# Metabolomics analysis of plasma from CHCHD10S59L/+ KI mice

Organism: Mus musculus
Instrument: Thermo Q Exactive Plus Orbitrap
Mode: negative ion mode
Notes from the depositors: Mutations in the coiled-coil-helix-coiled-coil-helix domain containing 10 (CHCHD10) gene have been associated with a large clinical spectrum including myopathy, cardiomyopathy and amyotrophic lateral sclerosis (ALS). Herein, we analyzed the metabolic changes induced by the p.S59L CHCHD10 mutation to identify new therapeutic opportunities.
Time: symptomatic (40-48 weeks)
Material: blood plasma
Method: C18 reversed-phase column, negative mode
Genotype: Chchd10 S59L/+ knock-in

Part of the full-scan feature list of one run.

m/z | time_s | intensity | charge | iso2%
599.857 | 43 | 2.9e5 | - | -
727.807 | 43 | 2.4e5 | - | -
395.896 | 43 | 2.4e5 | - | -
677.838 | 43 | 2.4e5 | - | -
850.739 | 43 | 2.0e5 | - | -
494.828 | 43 | 1.8e5 | - | -
480.853 | 43 | 1.7e5 | - | -
830.289 | 43 | 1.6e5 | - | -
724.874 | 43 | 8.6e5 | - | -
630.803 | 43 | 4.6e5 | - | -
792.861 | 43 | 3.5e5 | - | -
711.833 | 43 | 3.4e5 | - | -
600.853 | 43 | 3.3e5 | - | -
837.774 | 43 | 2.5e5 | 1 | -
719.819 | 43 | 2.4e5 | - | -
822.303 | 43 | 2.0e5 | 2 | -
779.820 | 43 | 4.4e5 | - | -
834.766 | 43 | 4.2e5 | - | -
761.800 | 43 | 2.8e5 | 1 | -
782.752 | 43 | 1.9e5 | - | -
803.781 | 43 | 1.7e5 | - | -
811.768 | 43 | 1.5e5 | - | -
746.328 | 43 | 1.5e5 | - | -
787.807 | 44 | 3.6e5 | 1 | -
749.835 | 44 | 3.0e5 | - | -
795.794 | 44 | 2.9e5 | - | -
829.787 | 44 | 2.9e5 | 1 | -
754.812 | 44 | 2.6e5 | - | -
669.850 | 44 | 2.0e5 | - | -
114.989 | 44 | 1.0e6 | - | -
816.822 | 44 | 6.1e5 | - | -
674.860 | 44 | 5.2e5 | - | -
742.848 | 44 | 3.3e5 | - | -
182.977 | 44 | 3.1e5 | - | -
714.765 | 44 | 1.7e5 | - | -
863.781 | 44 | 2.4e5 | - | -
810.839 | 44 | 1.7e5 | - | -
318.953 | 45 | 9.3e5 | - | -
804.744 | 45 | 8.5e5 | - | -
673.864 | 45 | 5.9e5 | - | -
791.318 | 45 | 3.0e5 | 1 | -
731.317 | 45 | 2.9e5 | - | -
783.331 | 45 | 2.4e5 | 2 | -
662.827 | 45 | 2.4e5 | - | -
590.903 | 45 | 1.9e5 | - | -
698.868 | 45 | 1.8e5 | - | -
866.790 | 45 | 8.4e5 | 1 | -
501.849 | 45 | 5.2e5 | - | -
757.323 | 45 | 4.7e5 | 1 | -
721.785 | 45 | 3.7e5 | - | -
820.718 | 45 | 3.7e5 | - | -
806.743 | 45 | 3.7e5 | - | -
723.330 | 45 | 3.1e5 | - | -
754.776 | 45 | 3.1e5 | - | -
842.826 | 45 | 2.9e5 | - | -
841.285 | 45 | 2.7e5 | - | -
670.767 | 45 | 2.5e5 | - | -
781.284 | 45 | 2.2e5 | - | -
766.853 | 45 | 2.0e5 | - | -
796.757 | 45 | 1.9e5 | - | -
387.876 | 45 | 1.8e5 | - | -
602.779 | 45 | 1.6e5 | - | -
724.781 | 45 | 1.5e5 | - | -
816.277 | 45 | 1.5e5 | 2 | -
748.835 | 45 | 8.3e5 | - | -
814.777 | 45 | 6.3e5 | 1 | 31
746.789 | 45 | 4.8e5 | 2 | -
799.304 | 45 | 4.2e5 | 2 | -
867.292 | 45 | 4.0e5 | 2 | -
654.840 | 45 | 3.1e5 | - | -
825.311 | 45 | 2.9e5 | - | -
807.292 | 45 | 2.7e5 | 1 | -
732.862 | 45 | 2.5e5 | - | -
556.859 | 45 | 1.9e5 | - | -
850.271 | 45 | 1.6e5 | - | -
722.828 | 46 | 1.1e6 | 1 | -
738.802 | 46 | 9.3e5 | 1 | -
782.829 | 46 | 7.3e5 | 1 | -
858.802 | 46 | 5.8e5 | 2 | -
765.310 | 46 | 4.3e5 | 2 | -
646.853 | 46 | 3.4e5 | - | -
773.298 | 46 | 3.3e5 | 1 | -
84.989 | 46 | 3.2e5 | - | -
623.849 | 46 | 2.4e5 | - | -
865.743 | 46 | 1.8e5 | - | -
857.259 | 46 | 1.7e5 | - | -
708.807 | 46 | 1.5e5 | - | -
848.771 | 46 | 8.6e5 | 1 | -
696.822 | 46 | 6.6e5 | 1 | -
822.763 | 46 | 6.3e5 | 1 | -
850.816 | 46 | 4.9e5 | - | -
706.854 | 46 | 4.5e5 | 1 | -
518.818 | 46 | 3.8e5 | - | -
366.868 | 46 | 3.8e5 | - | -
712.796 | 46 | 3.3e5 | 1 | -
296.883 | 46 | 3.1e5 | - | -
213.085 | 46 | 2.1e5 | - | -
689.335 | 46 | 1.8e5 | - | -
815.279 | 46 | 1.5e5 | - | -
736.757 | 46 | 9.0e5 | 1 | 38
714.841 | 46 | 7.0e5 | - | -
668.769 | 46 | 5.8e5 | - | -
680.847 | 46 | 5.3e5 | 1 | -
448.832 | 46 | 5.3e5 | - | -
154.061 | 46 | 4.8e5 | - | -
600.781 | 46 | 4.5e5 | - | -
774.840 | 46 | 4.4e5 | - | -
589.902 | 46 | 4.2e5 | - | -
212.921 | 46 | 3.1e5 | - | -
833.298 | 46 | 3.0e5 | - | -
749.336 | 46 | 2.9e5 | - | -
755.775 | 46 | 2.7e5 | - | -
849.272 | 46 | 2.3e5 | - | -
817.824 | 46 | 2.1e5 | - | -
775.798 | 46 | 2.0e5 | 1 | -
181.976 | 46 | 8.9e5 | - | -
722.781 | 46 | 8.3e5 | - | -
780.783 | 46 | 7.0e5 | 1 | -
222.049 | 46 | 3.7e5 | - | -
830.751 | 46 | 3.0e5 | - | -
864.744 | 46 | 2.6e5 | - | -
715.343 | 46 | 2.5e5 | 2 | -
707.810 | 46 | 2.1e5 | - | -
655.840 | 46 | 2.0e5 | - | -
450.830 | 46 | 1.8e5 | - | -
393.041 | 46 | 1.6e5 | - | -
572.831 | 46 | 1.5e5 | - | -
173.104 | 47 | 8.5e5 | - | -
741.851 | 47 | 4.9e5 | - | -
739.304 | 47 | 1.9e5 | - | -
377.067 | 47 | 1.5e5 | - | -
241.092 | 47 | 7.4e5 | - | -
459.948 | 47 | 4.0e5 | - | -
391.959 | 47 | 3.8e5 | - | -
309.080 | 47 | 2.5e5 | - | -
851.813 | 47 | 2.5e5 | - | -
595.922 | 47 | 2.4e5 | - | -
856.885 | 47 | 2.4e5 | - | -
611.897 | 47 | 2.4e5 | - | -
323.972 | 47 | 2.1e5 | - | -
461.028 | 47 | 1.7e5 | - | -
720.911 | 47 | 5.4e5 | - | -
307.998 | 47 | 5.0e5 | - | -
199.033 | 47 | 4.9e5 | - | -
240.010 | 47 | 3.8e5 | - | -
375.986 | 47 | 3.5e5 | - | -
527.935 | 47 | 3.3e5 | - | -
835.831 | 47 | 3.2e5 | - | -
647.842 | 47 | 3.0e5 | - | -
772.924 | 47 | 2.7e5 | - | -
668.897 | 47 | 2.5e5 | - | -
380.973 | 47 | 2.4e5 | - | -
736.885 | 47 | 2.3e5 | - | -
359.991 | 47 | 2.3e5 | - | -
532.921 | 47 | 2.1e5 | - | -
475.921 | 47 | 2.0e5 | - | -
663.911 | 47 | 2.0e5 | - | -
600.908 | 47 | 2.0e5 | - | -
511.940 | 47 | 1.6e5 | - | -
543.909 | 47 | 1.6e5 | - | -
511.961 | 47 | 1.5e5 | - | -
500.974 | 47 | 9.7e5 | 1 | -
485.000 | 47 | 7.4e5 | 1 | -
652.923 | 47 | 6.6e5 | - | -
584.936 | 47 | 5.6e5 | - | -
531.933 | 47 | 5.4e5 | - | -
516.948 | 47 | 5.3e5 | - | -
427.905 | 47 | 5.2e5 | - | -
563.881 | 47 | 5.1e5 | - | -
552.988 | 47 | 5.0e5 | - | -
631.868 | 47 | 4.6e5 | - | -
683.882 | 47 | 4.6e5 | - | -
620.976 | 47 | 4.2e5 | - | -
699.856 | 47 | 3.8e5 | - | -
704.937 | 47 | 3.6e5 | - | -
297.011 | 47 | 3.3e5 | - | -
767.844 | 47 | 3.1e5 | - | -
804.872 | 47 | 2.3e5 | - | -
292.003 | 47 | 2.3e5 | - | -
693.900 | 47 | 2.2e5 | - | -
679.886 | 47 | 2.1e5 | - | -
667.908 | 47 | 2.1e5 | - | -
688.963 | 47 | 1.9e5 | - | -
239.065 | 47 | 1.8e5 | - | -
443.973 | 47 | 1.8e5 | - | -
432.986 | 48 | 1.1e6 | 1 | -
364.998 | 48 | 1.1e6 | - | -
411.932 | 48 | 1.0e6 | 1 | -
343.944 | 48 | 1.0e6 | - | -
259.983 | 48 | 1.0e6 | - | -
479.919 | 48 | 8.8e5 | - | -
547.907 | 48 | 7.4e5 | - | -
615.894 | 48 | 6.6e5 | - | -
463.945 | 48 | 5.9e5 | - | -
229.023 | 48 | 5.8e5 | - | -
495.893 | 48 | 5.0e5 | - | -
156.027 | 48 | 3.7e5 | - | -
275.957 | 48 | 3.4e5 | - | -
599.921 | 48 | 3.0e5 | - | -
359.918 | 48 | 2.9e5 | - | -
